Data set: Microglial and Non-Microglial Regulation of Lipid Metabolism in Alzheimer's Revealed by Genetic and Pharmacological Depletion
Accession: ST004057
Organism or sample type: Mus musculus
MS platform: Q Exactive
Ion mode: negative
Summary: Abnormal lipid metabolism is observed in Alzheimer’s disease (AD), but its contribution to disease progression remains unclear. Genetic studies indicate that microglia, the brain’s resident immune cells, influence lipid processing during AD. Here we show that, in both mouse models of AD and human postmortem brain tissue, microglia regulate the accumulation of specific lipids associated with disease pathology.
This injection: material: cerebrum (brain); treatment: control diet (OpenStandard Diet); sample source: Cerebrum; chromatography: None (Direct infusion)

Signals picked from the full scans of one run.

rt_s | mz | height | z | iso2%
81 | 565.437 | 5.9e4 | 1 | -
81 | 724.483 | 5.8e4 | 2 | -
81 | 738.501 | 5.8e4 | 2 | -
81 | 709.941 | 5.6e4 | - | -
81 | 710.949 | 5.6e4 | - | -
81 | 770.950 | 5.3e4 | - | -
81 | 909.547 | 5.3e4 | 1 | -
81 | 814.559 | 5.2e4 | 1 | -
81 | 904.615 | 5.1e4 | 1 | -
81 | 680.955 | 5.0e4 | - | -
81 | 656.941 | 5.0e4 | - | -
81 | 827.455 | 5.0e4 | 1 | -
81 | 973.781 | 4.9e4 | - | -
81 | 593.449 | 4.9e4 | - | -
81 | 958.919 | 4.9e4 | - | -
81 | 560.453 | 4.8e4 | - | -
81 | 936.935 | 4.7e4 | - | -
81 | 784.547 | 4.6e4 | - | -
81 | 610.449 | 4.5e4 | - | -
81 | 586.278 | 4.5e4 | - | -
81 | 708.935 | 4.5e4 | - | -
81 | 644.958 | 4.5e4 | - | -
81 | 878.601 | 4.5e4 | 1 | -
81 | 806.931 | 4.5e4 | - | -
81 | 776.940 | 4.4e4 | - | -
81 | 699.494 | 4.4e4 | 1 | -
81 | 806.495 | 4.4e4 | 1 | -
81 | 688.390 | 4.3e4 | 1 | -
81 | 890.930 | 4.3e4 | - | -
81 | 774.543 | 4.3e4 | 1 | -
81 | 870.944 | 4.2e4 | - | -
81 | 772.483 | 4.1e4 | 2 | -
81 | 620.864 | 4.0e4 | - | -
81 | 557.334 | 4.0e4 | - | -
81 | 573.328 | 4.0e4 | - | -
81 | 760.485 | 4.0e4 | - | -
81 | 571.350 | 4.0e4 | 1 | -
81 | 775.932 | 3.9e4 | 2 | -
81 | 630.959 | 3.9e4 | - | -
81 | 960.932 | 3.9e4 | - | -
81 | 771.392 | 3.9e4 | 1 | -
81 | 768.955 | 3.9e4 | - | -
81 | 643.446 | 3.9e4 | - | -
81 | 584.949 | 3.8e4 | - | -
81 | 887.476 | 3.6e4 | 1 | -
81 | 906.632 | 3.6e4 | 1 | -
81 | 724.945 | 3.5e4 | - | -
81 | 650.941 | 3.5e4 | - | -
81 | 876.933 | 3.5e4 | - | -
81 | 718.464 | 3.5e4 | - | -
81 | 658.948 | 3.4e4 | - | -
81 | 650.401 | 3.4e4 | - | -
81 | 769.500 | 3.4e4 | 1 | -
81 | 810.942 | 3.4e4 | - | -
81 | 585.396 | 3.4e4 | - | -
81 | 673.392 | 3.4e4 | - | -
81 | 808.928 | 3.3e4 | 1 | -
81 | 725.993 | 3.3e4 | 2 | -
81 | 802.557 | 3.3e4 | - | -
81 | 592.456 | 3.2e4 | - | -
81 | 626.443 | 3.1e4 | - | -
81 | 868.948 | 3.1e4 | - | -
81 | 976.927 | 3.1e4 | - | -
81 | 773.531 | 3.0e4 | 1 | -
81 | 581.422 | 3.0e4 | - | -
81 | 667.942 | 3.0e4 | - | -
81 | 734.468 | 3.0e4 | 2 | -
81 | 830.531 | 3.0e4 | 1 | -
81 | 704.958 | 3.0e4 | - | -
81 | 672.879 | 2.9e4 | - | -
81 | 670.957 | 2.8e4 | - | -
81 | 943.538 | 2.8e4 | - | -
81 | 676.441 | 2.8e4 | - | -
81 | 668.961 | 2.8e4 | 2 | -
81 | 565.518 | 2.7e4 | - | -
81 | 970.937 | 2.7e4 | - | -
81 | 998.649 | 2.7e4 | - | -
81 | 770.487 | 2.7e4 | - | -
81 | 743.439 | 2.7e4 | - | -
81 | 721.335 | 2.7e4 | - | -
81 | 984.634 | 2.6e4 | 1 | -
81 | 750.542 | 2.6e4 | 1 | -
81 | 934.940 | 2.6e4 | - | -
81 | 702.963 | 2.5e4 | 3 | -
81 | 653.299 | 2.5e4 | - | -
81 | 571.381 | 2.5e4 | - | -
81 | 732.479 | 2.4e4 | - | -
81 | 712.484 | 2.4e4 | - | -
81 | 788.941 | 2.4e4 | - | -
81 | 563.955 | 2.3e4 | - | -
81 | 587.344 | 2.3e4 | - | -
81 | 800.542 | 2.3e4 | - | -
81 | 572.959 | 2.2e4 | - | -
81 | 710.468 | 2.2e4 | - | -
81 | 667.495 | 2.2e4 | - | -
81 | 858.496 | 2.2e4 | - | -
81 | 804.952 | 2.1e4 | - | -
81 | 841.499 | 2.1e4 | - | -
81 | 559.471 | 2.1e4 | - | -
81 | 721.500 | 2.1e4 | - | -
